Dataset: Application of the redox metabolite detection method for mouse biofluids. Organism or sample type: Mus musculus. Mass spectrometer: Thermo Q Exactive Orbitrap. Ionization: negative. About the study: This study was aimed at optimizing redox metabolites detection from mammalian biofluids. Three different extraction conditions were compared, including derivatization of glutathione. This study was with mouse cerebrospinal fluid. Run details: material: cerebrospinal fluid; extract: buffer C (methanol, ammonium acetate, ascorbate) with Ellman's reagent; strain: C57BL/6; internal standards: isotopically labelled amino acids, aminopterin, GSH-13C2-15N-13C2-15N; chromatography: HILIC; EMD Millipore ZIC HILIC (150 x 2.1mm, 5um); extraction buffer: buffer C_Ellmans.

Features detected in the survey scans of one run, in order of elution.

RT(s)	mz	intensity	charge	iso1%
111	297.156	2.3e5	-	-
111	394.010	2.0e5	1	21
111	485.996	1.6e5	1	22
111	456.944	1.1e5	-	-
112	135.972	9.8e5	-	-
112	265.150	9.0e5	1	18
112	115.077	3.5e5	-	-
112	76.971	2.6e5	-	-
112	689.161	1.9e5	1	36
112	312.175	1.4e5	-	-
112	309.176	1.2e5	-	-
112	438.995	9.5e4	-	-
112	435.963	9.1e4	-	-
112	129.057	7.4e4	-	-
112	280.238	6.7e4	-	-
112	228.025	5.9e4	-	-
112	371.069	5.0e4	-	-
113	349.012	5.2e5	-	-
113	506.983	3.0e5	1	32
113	224.004	2.5e5	-	-
113	265.031	2.5e5	-	-
113	868.995	1.9e5	1	41
113	815.039	1.8e5	-	-
113	151.982	1.8e5	-	-
113	259.987	1.4e5	-	-
113	94.115	1.3e5	-	-
113	675.145	1.2e5	-	-
113	383.001	1.2e5	-	-
113	94.113	1.1e5	-	-
113	878.984	1.1e5	-	-
113	420.037	1.1e5	-	-
113	353.976	1.0e5	-	-
113	337.016	9.7e4	-	-
113	749.198	9.0e4	-	-
113	293.145	8.7e4	-	-
113	138.003	7.6e4	-	-
113	481.042	7.4e4	-	-
113	241.074	7.3e4	-	-
113	349.966	6.6e4	-	-
113	319.989	6.0e4	-	-
113	394.028	5.5e4	-	-
113	94.226	5.4e4	-	-
113	257.992	5.3e4	-	-
114	332.009	7.4e5	-	-
114	260.995	3.4e5	1	16
114	276.990	2.9e5	-	-
114	248.082	2.2e5	-	-
115	374.249	9.6e5	1	29
115	283.266	6.9e5	-	-
115	227.203	6.1e5	-	-
115	440.956	5.4e5	1	17
115	391.028	4.6e5	1	26
115	180.014	4.1e5	-	-
115	334.997	3.3e5	-	-
115	275.982	3.0e5	-	-
115	305.021	2.6e5	-	-
115	89.025	2.2e5	-	-
115	229.002	2.1e5	-	-
115	154.998	1.6e5	-	-
115	128.998	1.5e5	-	-
115	854.979	1.5e5	-	-
115	209.988	1.5e5	-	-
115	168.968	1.4e5	-	-
115	293.001	1.2e5	-	-
115	350.020	1.2e5	-	-
115	277.183	1.1e5	-	-
115	105.752	1.1e5	-	-
115	426.989	9.5e4	-	-
115	334.985	9.1e4	-	-
115	321.999	8.4e4	-	-
115	94.754	7.8e4	-	-
115	334.004	7.8e4	-	-
115	363.981	7.8e4	-	-
115	225.188	7.1e4	-	-
115	280.954	6.6e4	-	-
115	150.016	6.6e4	-	-
115	368.986	6.4e4	-	-
115	244.005	6.4e4	-	-
115	289.026	6.3e4	-	-
115	245.000	6.1e4	-	-
115	243.013	6.0e4	-	-
115	294.182	5.7e4	-	-
115	305.979	5.7e4	-	-
115	231.991	5.2e4	-	-
116	258.008	7.0e4	-	-
116	169.993	1.0e6	-	-
116	275.010	9.3e5	1	12
116	379.032	7.1e5	-	-
116	155.994	6.1e5	-	-
116	317.993	4.2e5	-	-
116	379.050	1.9e5	-	-
116	352.984	1.8e5	-	-
116	801.024	1.8e5	-	-
116	236.486	1.4e5	-	-
116	92.558	1.3e5	-	-
116	124.000	1.2e5	-	-
116	377.012	1.1e5	-	-
116	273.480	1.0e5	-	-
116	88.041	1.0e5	-	-
116	165.003	9.7e4	-	-
